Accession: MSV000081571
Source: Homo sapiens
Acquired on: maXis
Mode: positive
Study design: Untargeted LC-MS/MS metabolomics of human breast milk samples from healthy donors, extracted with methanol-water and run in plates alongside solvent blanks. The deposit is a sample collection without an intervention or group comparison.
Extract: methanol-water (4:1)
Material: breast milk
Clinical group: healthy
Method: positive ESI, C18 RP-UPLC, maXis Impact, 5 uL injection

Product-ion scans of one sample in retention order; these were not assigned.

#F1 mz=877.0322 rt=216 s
228.170 100
211.145 40
183.146 40
129.106 28
229.173 26
120.080 23
751.348 16
86.098 14
219.117 14
171.078 13
430.942 11
184.153 11
684.067 10
387.675 9

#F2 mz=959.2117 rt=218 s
286.175 100
183.149 27
211.145 16
189.125 10
287.177 10
858.411 9
385.245 8
858.899 6
288.177 5

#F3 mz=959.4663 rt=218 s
286.176 100
211.143 17
183.149 12
287.178 11
858.903 6
385.244 6
729.352 5
143.119 5
859.148 4
288.182 4

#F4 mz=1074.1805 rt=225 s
286.177 100
211.143 16
183.151 13
287.179 12
979.116 11
868.723 9
686.426 9
385.249 8
896.066 8
212.141 7
946.116 7
939.758 6
940.103 6
839.845 6

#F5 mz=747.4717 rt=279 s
226.118 100
211.143 39
227.104 38
120.082 36
198.125 29
245.127 27
183.149 27
240.136 27
115.088 27
199.110 25
340.177 25
136.076 25
129.101 22
578.298 22

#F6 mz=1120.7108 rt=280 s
226.119 100
211.144 72
410.237 69
268.166 62
473.240 53
183.148 51
340.167 48
453.245 43
367.237 42
217.133 40
198.122 40
324.228 40
566.328 38
245.127 36

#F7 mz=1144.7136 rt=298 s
226.118 100
183.150 41
211.144 41
436.256 32
410.240 19
198.124 19
624.367 17
323.172 16
227.121 16
245.129 15
115.086 15
473.244 15
453.245 14
226.151 14

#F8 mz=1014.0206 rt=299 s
226.118 100
211.144 49
183.149 40
323.171 35
198.123 31
624.367 31
436.254 29
640.372 24
511.286 19
245.131 19
354.179 19
169.132 18
470.244 17
453.247 17

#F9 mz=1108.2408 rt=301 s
226.119 100
183.148 45
211.145 41
245.128 26
323.169 26
136.078 25
511.289 24
198.124 24
115.091 23
268.166 23
453.248 21
436.250 20
410.235 19
624.377 18

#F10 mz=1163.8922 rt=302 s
226.118 100
183.148 68
436.253 66
323.171 50
211.142 43
511.289 33
640.372 30
1143.649 30
598.306 28
470.244 27
327.166 27
946.535 23
624.371 23
1059.606 21

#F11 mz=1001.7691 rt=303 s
226.119 100
211.145 40
183.150 27
354.178 25
436.252 24
227.122 16
624.369 16
261.119 14
199.109 14
212.147 14
233.128 13
198.125 13
115.085 13
169.136 13

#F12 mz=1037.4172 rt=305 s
226.119 100
183.148 47
211.145 37
198.124 26
436.254 24
184.154 21
282.178 21
437.221 20
115.084 19
624.370 19
598.299 18
323.170 18
339.194 17
566.325 17

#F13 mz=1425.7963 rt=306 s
226.117 100
436.254 71
211.144 53
624.373 47
183.150 44
129.104 43
136.076 39
101.072 35
598.298 35
640.376 30
511.284 27
1421.174 27
470.245 27
697.372 26

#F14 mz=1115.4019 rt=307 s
226.118 100
436.260 57
211.144 41
183.147 35
268.127 30
354.177 26
323.174 23
381.211 23
327.174 22
624.370 22
946.539 21
339.198 20
426.236 19
129.105 19

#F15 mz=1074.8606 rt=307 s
226.118 100
183.148 77
436.253 45
354.175 41
211.143 34
323.167 33
309.156 33
198.123 28
470.249 25
260.111 25
511.294 24
507.219 24
227.124 23
453.235 23

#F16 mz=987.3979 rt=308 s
226.118 100
211.143 57
323.173 44
183.149 44
436.255 32
640.374 29
198.124 28
354.178 28
511.290 28
624.365 23
453.247 23
226.156 21
598.301 20
257.121 20

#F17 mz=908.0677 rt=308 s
226.117 100
183.149 57
211.144 38
340.165 26
354.177 25
323.177 24
136.075 24
198.122 23
227.119 20
252.108 20
578.318 20
217.129 19
110.072 18
260.107 18

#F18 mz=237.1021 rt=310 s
237.099 100
183.069 17
219.089 17
201.078 15
165.005 5
235.084 4
128.987 4
96.082 3
154.026 3
191.022 3
219.050 3
149.059 3
133.060 3
133.011 3

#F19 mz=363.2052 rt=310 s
237.101 100
219.089 34
255.111 14
238.101 12
183.068 10
201.080 9
363.201 7

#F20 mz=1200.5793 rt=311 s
226.118 100
286.141 61
381.212 37
436.256 37
211.147 33
268.125 33
183.153 28
399.223 26
115.088 25
598.305 23
157.098 23
198.123 22
511.288 21
185.092 20

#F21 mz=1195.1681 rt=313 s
226.119 100
436.257 60
399.223 59
381.212 52
268.127 52
211.142 47
183.148 45
1143.651 42
511.285 42
327.166 40
286.140 36
598.302 27
323.170 27
784.936 24

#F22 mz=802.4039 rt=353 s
337.275 100
220.035 24
437.193 21
338.280 14
556.292 11
152.074 8
250.051 7
763.008 7
449.132 7
115.037 6
474.794 6
438.208 6
544.385 6
662.184 6

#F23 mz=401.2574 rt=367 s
265.131 100
247.121 52
229.111 21
211.098 17
266.136 14
283.142 7
249.159 5
248.123 5

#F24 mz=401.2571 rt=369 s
265.133 100
247.123 48
211.102 34
229.113 21
266.137 12
249.155 10
283.141 8
288.146 5
267.117 4
213.088 4
266.949 4

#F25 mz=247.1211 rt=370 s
247.121 100
229.108 42
229.075 37
148.087 33
211.102 32
199.027 25
84.959 24
147.048 24
134.982 23
219.139 22
134.879 22
245.134 18
129.013 18
163.034 18

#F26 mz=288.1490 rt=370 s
265.132 100
247.122 45
211.102 23
266.137 13
283.148 13
229.105 12
212.102 7
147.049 6
127.978 6
151.976 6
193.102 6
204.147 6
213.095 6
162.103 6

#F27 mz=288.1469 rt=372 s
265.134 100
247.120 65
283.145 25
211.100 17
229.110 16
266.131 11
248.135 10
149.008 10
153.020 8
95.086 8
205.924 6
243.113 6
132.094 6
253.010 6

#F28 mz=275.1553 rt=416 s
275.153 100
257.141 44
239.132 29
258.140 6
259.143 4
233.104 4
165.001 4
260.911 4
193.074 4
171.946 3
192.180 3
239.227 3
273.166 3
241.167 3

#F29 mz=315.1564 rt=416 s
275.152 100
293.163 49
257.143 22
276.158 14
239.136 10
149.060 9
291.129 7
309.133 6
105.033 6
311.174 6
294.165 5
98.990 5
199.038 5
253.086 5

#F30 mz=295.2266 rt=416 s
275.155 100
293.163 47
257.143 39
239.130 28
276.158 19
258.142 8

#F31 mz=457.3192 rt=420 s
275.153 100
293.162 37
257.144 24
239.133 10
276.152 5

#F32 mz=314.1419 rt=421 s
275.151 100
293.163 24
239.134 22
257.139 8
276.157 8
269.084 8
205.075 8
294.171 6
240.133 5
275.346 5
174.989 5
291.122 5
278.189 5
279.187 5

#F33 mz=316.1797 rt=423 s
275.153 100
257.141 35
293.161 35
149.059 12
294.165 11
105.036 10
239.129 9
165.000 8
133.037 8
276.152 8
189.004 7
311.174 7
258.143 6
97.970 5

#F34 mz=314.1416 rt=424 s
275.153 100
293.165 38
257.141 25
105.034 12
239.137 11
294.167 10
276.163 9
271.093 9
149.012 8
136.952 7
277.183 7
241.125 5
77.038 5
109.062 5

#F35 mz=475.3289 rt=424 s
275.152 100
293.163 89
257.142 35
239.132 11
276.156 10
311.171 9
457.322 7
320.984 6
260.001 5
369.107 5
279.054 5
294.161 5
296.191 5
289.923 5

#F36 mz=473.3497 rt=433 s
303.184 100
223.051 75
359.212 73
217.127 54
377.222 53
112.029 47
285.175 36
322.228 32
167.021 32
321.193 31
149.010 27
341.209 17
131.003 16
322.726 16

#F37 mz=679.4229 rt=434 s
303.185 100
359.210 27
321.198 19
285.173 18
569.413 14
341.204 14
375.253 13
304.187 12
377.226 10
267.162 10
395.186 8
377.178 7
551.398 6
360.208 5

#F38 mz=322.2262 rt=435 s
303.185 100
167.021 35
149.013 31
223.048 23
130.999 23
285.174 19
304.187 16
301.166 13
185.031 11
305.196 10
96.090 10
285.237 9
169.028 8
130.893 7

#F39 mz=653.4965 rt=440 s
325.236 100
351.251 80
326.238 21
327.241 6
352.250 6
194.117 6
260.048 5
352.143 5
371.191 5
325.194 4
463.751 4
196.016 4
347.253 4
318.191 4

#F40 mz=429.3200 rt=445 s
429.321 100
329.205 16
311.187 13
293.173 11
317.196 11
307.131 10
350.251 9
204.054 9
262.058 8
190.965 7
324.320 7
134.997 7
326.185 7
418.321 7

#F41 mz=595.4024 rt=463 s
335.188 100
317.180 65
336.190 16
318.181 14
337.194 6
353.194 5

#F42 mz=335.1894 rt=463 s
335.188 100
317.179 99
333.155 31
185.008 27
170.996 22
140.988 21
318.184 16
188.999 16
148.988 15
281.102 12
277.122 11
213.009 10
187.007 10
223.027 9

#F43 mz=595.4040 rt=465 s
335.190 100
317.179 85
336.192 20
318.187 13
319.208 6

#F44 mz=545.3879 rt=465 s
335.188 100
317.180 77
336.195 27
318.178 20
337.213 7
287.114 5
197.118 4
365.171 4

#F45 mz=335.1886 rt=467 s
317.181 100
335.188 80
318.182 23
215.036 14
140.982 11
148.987 11
187.005 10
157.014 9
189.008 9
170.992 8
139.007 8
142.984 8
182.992 8
176.987 8

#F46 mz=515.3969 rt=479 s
331.215 100
350.259 71
223.049 56
112.028 51
231.144 43
313.205 35
387.239 29
405.252 28
131.000 26
167.027 25
332.220 22
149.013 21
350.768 19
295.192 18

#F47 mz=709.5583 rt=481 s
353.267 100
379.282 74
354.271 18
380.285 12
184.074 6

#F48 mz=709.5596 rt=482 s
353.266 100
379.283 83
354.271 24
380.286 17
184.074 11

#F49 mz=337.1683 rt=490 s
174.991 100
319.197 96
185.010 83
170.995 75
140.985 54
201.006 50
191.004 45
189.005 43
187.002 42
320.197 36
183.031 35
169.018 34
199.026 33
157.024 29

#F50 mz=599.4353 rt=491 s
337.206 100
338.210 25
319.197 18
355.218 18
320.196 5
356.215 5

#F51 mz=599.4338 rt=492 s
337.206 100
319.195 37
338.213 16
355.216 15
320.199 10

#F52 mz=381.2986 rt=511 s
189.006 100
174.991 87
185.012 80
170.994 53
167.037 51
203.019 49
199.028 48
153.021 43
191.001 42
187.006 33
195.069 29
149.011 28
157.015 27
131.001 27

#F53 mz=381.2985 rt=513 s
189.006 100
185.009 70
203.023 67
170.997 49
174.991 47
161.011 30
131.001 28
143.001 28
167.037 24
199.029 23
153.021 23
165.023 22
149.011 21
181.052 20

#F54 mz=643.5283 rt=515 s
643.528 100
641.930 20
184.075 15
641.430 15
359.177 8
441.126 8
491.066 8
379.882 7
284.823 7
361.266 6
272.800 6
149.092 6
339.292 5
315.277 5

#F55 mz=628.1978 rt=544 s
355.072 100
299.064 63
223.064 50
285.008 47
356.069 43
225.048 30
359.034 28
357.068 20
300.061 18
360.036 17
227.037 15
287.009 15
429.092 13
266.999 13

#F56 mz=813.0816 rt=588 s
184.077 100
389.255 56
505.337 47
563.381 45
447.294 39
117.089 35
177.122 33
175.136 29
233.178 29
313.198 25
737.496 23
197.118 22
679.464 22
506.334 20

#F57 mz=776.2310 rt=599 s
355.070 100
299.062 79
359.029 65
356.071 41
223.062 41
371.102 24
357.075 23
285.011 23
360.030 22
167.054 19
373.075 16
281.049 15
372.102 15
225.040 14
